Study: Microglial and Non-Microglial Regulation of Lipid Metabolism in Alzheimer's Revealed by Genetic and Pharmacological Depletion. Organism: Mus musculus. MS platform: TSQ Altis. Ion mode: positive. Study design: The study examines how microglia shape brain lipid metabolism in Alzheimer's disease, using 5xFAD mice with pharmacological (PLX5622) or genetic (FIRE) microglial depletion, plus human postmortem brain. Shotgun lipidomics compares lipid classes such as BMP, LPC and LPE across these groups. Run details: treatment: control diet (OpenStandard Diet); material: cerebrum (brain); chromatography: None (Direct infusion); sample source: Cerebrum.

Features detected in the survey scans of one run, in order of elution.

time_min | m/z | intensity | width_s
0.10 | 500.3 | 5.2e5 | 8
0.10 | 684.5 | 3.3e5 | 19
0.10 | 862.0 | 2.7e5 | 12
0.12 | 627.7 | 3.1e5 | 8
0.12 | 637.1 | 2.8e5 | 10
0.12 | 891.1 | 2.1e5 | 7
0.13 | 589.4 | 9.9e5 | 21
0.13 | 901.4 | 3.0e5 | 8
0.13 | 866.1 | 2.2e5 | 7
0.15 | 869.3 | 2.9e5 | 9
0.17 | 559.1 | 5.6e5 | 16
0.17 | 871.2 | 2.9e5 | 19
0.17 | 958.1 | 2.5e5 | 21
0.17 | 982.7 | 2.3e5 | 11
0.17 | 924.3 | 1.7e5 | 8
0.18 | 884.0 | 2.8e5 | 9
0.18 | 897.0 | 2.6e5 | 9
0.18 | 607.6 | 2.3e5 | 5
0.20 | 858.3 | 4.7e5 | 15
0.20 | 667.2 | 3.0e5 | 11
0.20 | 863.4 | 2.7e5 | 13
0.20 | 865.3 | 2.6e5 | 6
0.20 | 961.2 | 2.4e5 | 9
0.20 | 959.4 | 2.0e5 | 7
0.22 | 549.0 | 4.9e5 | 6
0.22 | 597.0 | 3.9e5 | 5
0.22 | 685.8 | 3.1e5 | 17
0.22 | 541.1 | 2.6e5 | 8
0.22 | 875.9 | 2.4e5 | 9
0.23 | 674.4 | 1.9e6 | 5
0.23 | 598.0 | 4.3e5 | 9
0.23 | 899.9 | 3.2e5 | 7
0.25 | 760.6 | 3.5e6 | 5
0.25 | 553.0 | 2.8e5 | 11
0.25 | 640.0 | 2.4e5 | 9
0.27 | 555.0 | 5.0e5 | 4
0.27 | 729.9 | 3.8e5 | 6
0.27 | 972.7 | 2.8e5 | 26
0.27 | 974.5 | 2.3e5 | 13
0.28 | 956.9 | 3.9e5 | 4
0.28 | 981.7 | 3.1e5 | 23
0.28 | 956.0 | 2.9e5 | 9
0.28 | 941.3 | 2.9e5 | 13
0.28 | 875.1 | 2.6e5 | 12
0.28 | 874.2 | 2.2e5 | 5
0.28 | 891.0 | 1.4e5 | 4
0.30 | 551.7 | 2.8e5 | 6
0.30 | 909.2 | 2.5e5 | 29
0.30 | 969.5 | 2.3e5 | 17
0.32 | 893.3 | 2.8e5 | 17
0.32 | 970.8 | 2.7e5 | 20
0.32 | 912.4 | 2.7e5 | 8
0.32 | 934.3 | 2.2e5 | 15
0.33 | 897.7 | 4.3e5 | 24
0.33 | 643.6 | 4.1e5 | 16
0.33 | 880.8 | 3.1e5 | 25
0.33 | 929.4 | 2.5e5 | 27
0.33 | 665.9 | 2.4e5 | 10
0.33 | 918.0 | 2.4e5 | 11
0.33 | 922.5 | 2.3e5 | 8
0.35 | 828.1 | 4.8e5 | 7
0.35 | 867.3 | 3.9e5 | 10
0.35 | 628.6 | 3.6e5 | 17
0.35 | 636.9 | 2.3e5 | 10
0.35 | 975.2 | 2.2e5 | 24
0.37 | 700.7 | 5.0e5 | 5
0.37 | 675.0 | 4.3e5 | 6
0.37 | 872.6 | 3.5e5 | 48
0.37 | 942.1 | 3.4e5 | 18
0.37 | 898.4 | 2.9e5 | 4
0.37 | 879.9 | 2.8e5 | 12
0.37 | 894.0 | 2.7e5 | 10
0.37 | 928.3 | 2.4e5 | 9
0.37 | 963.1 | 2.4e5 | 23
0.37 | 939.9 | 2.2e5 | 9
0.37 | 984.2 | 2.0e5 | 15
0.37 | 891.2 | 2.0e5 | 19
0.38 | 866.1 | 3.5e5 | 5
0.38 | 993.9 | 2.8e5 | 12
0.38 | 611.7 | 2.4e5 | 9
0.38 | 949.8 | 2.3e5 | 43
0.38 | 980.1 | 2.0e5 | 20
0.38 | 554.1 | 1.7e5 | 6
0.40 | 760.6 | 3.9e6 | 5
0.40 | 674.3 | 2.1e6 | 5
0.40 | 961.1 | 2.8e5 | 10
0.40 | 946.3 | 2.6e5 | 10
0.40 | 919.2 | 2.4e5 | 32
0.40 | 846.0 | 2.4e5 | 11
0.42 | 972.1 | 3.2e5 | 15
0.42 | 951.6 | 2.3e5 | 6
0.42 | 890.1 | 2.3e5 | 7
0.43 | 938.3 | 3.0e5 | 6
0.43 | 943.5 | 3.0e5 | 4
0.43 | 868.2 | 2.7e5 | 7
0.43 | 859.3 | 2.6e5 | 14
0.43 | 672.1 | 2.2e5 | 5
0.45 | 571.2 | 5.4e5 | 4
0.45 | 897.9 | 3.4e5 | 4
0.45 | 979.7 | 3.2e5 | 39
